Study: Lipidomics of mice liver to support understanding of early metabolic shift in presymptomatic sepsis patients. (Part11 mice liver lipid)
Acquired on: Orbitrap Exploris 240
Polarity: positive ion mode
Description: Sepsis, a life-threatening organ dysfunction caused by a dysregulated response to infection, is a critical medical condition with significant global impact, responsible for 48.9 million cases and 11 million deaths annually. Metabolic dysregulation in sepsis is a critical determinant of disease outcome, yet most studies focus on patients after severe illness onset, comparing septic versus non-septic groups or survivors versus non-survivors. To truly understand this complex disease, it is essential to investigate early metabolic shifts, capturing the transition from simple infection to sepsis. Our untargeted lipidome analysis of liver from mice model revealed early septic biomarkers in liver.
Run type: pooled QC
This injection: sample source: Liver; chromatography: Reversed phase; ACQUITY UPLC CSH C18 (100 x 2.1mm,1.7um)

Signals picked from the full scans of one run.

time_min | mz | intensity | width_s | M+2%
14.19 | 1280.366 | 2.4e5 | 10 | -
14.20 | 765.522 | 1.1e6 | 4 | 30
14.20 | 706.598 | 7.8e5 | 4 | -
14.20 | 816.299 | 6.6e5 | 3 | 60
14.20 | 1140.732 | 6.5e5 | 3 | -
14.20 | 701.409 | 6.1e5 | 18 | -
14.20 | 1385.289 | 4.1e5 | 28 | -
14.20 | 508.545 | 4.0e5 | 5 | -
14.20 | 727.528 | 3.8e5 | 3 | -
14.20 | 1067.643 | 3.6e5 | 3 | -
14.20 | 734.630 | 2.4e5 | 4 | -
14.20 | 818.663 | 2.3e5 | 3 | -
14.20 | 396.332 | 2.2e5 | 13 | -
14.20 | 359.029 | 2.2e5 | 3 | -
14.20 | 762.660 | 2.0e5 | 3 | -
14.21 | 707.702 | 1.7e6 | 4 | 19
14.21 | 749.548 | 1.4e6 | 4 | -
14.21 | 616.603 | 1.3e6 | 4 | 15
14.21 | 1316.294 | 9.0e5 | 3 | 87
14.21 | 1296.564 | 7.2e5 | 3 | -
14.21 | 203.086 | 7.1e5 | 5 | -
14.21 | 1296.162 | 6.4e5 | 3 | -
14.21 | 1294.564 | 5.9e5 | 3 | -
14.21 | 1295.164 | 4.9e5 | 3 | -
14.21 | 1296.202 | 4.9e5 | 3 | -
14.21 | 711.555 | 4.0e5 | 4 | -
14.21 | 773.626 | 3.8e5 | 3 | -
14.21 | 748.542 | 3.4e5 | 5 | -
14.21 | 581.634 | 2.7e5 | 3 | -
14.21 | 704.516 | 2.7e5 | 6 | -
14.21 | 660.489 | 2.7e5 | 7 | -
14.21 | 540.447 | 2.4e5 | 54 | -
14.21 | 846.685 | 2.2e5 | 5 | -
14.21 | 521.328 | 2.1e5 | 4 | -
14.21 | 1284.363 | 2.0e5 | 9 | -
14.22 | 1335.390 | 1.3e6 | 4 | -
14.22 | 905.668 | 9.1e5 | 5 | -
14.22 | 672.569 | 8.5e5 | 3 | -
14.22 | 1315.292 | 6.8e5 | 5 | -
14.22 | 1321.377 | 5.3e5 | 4 | -
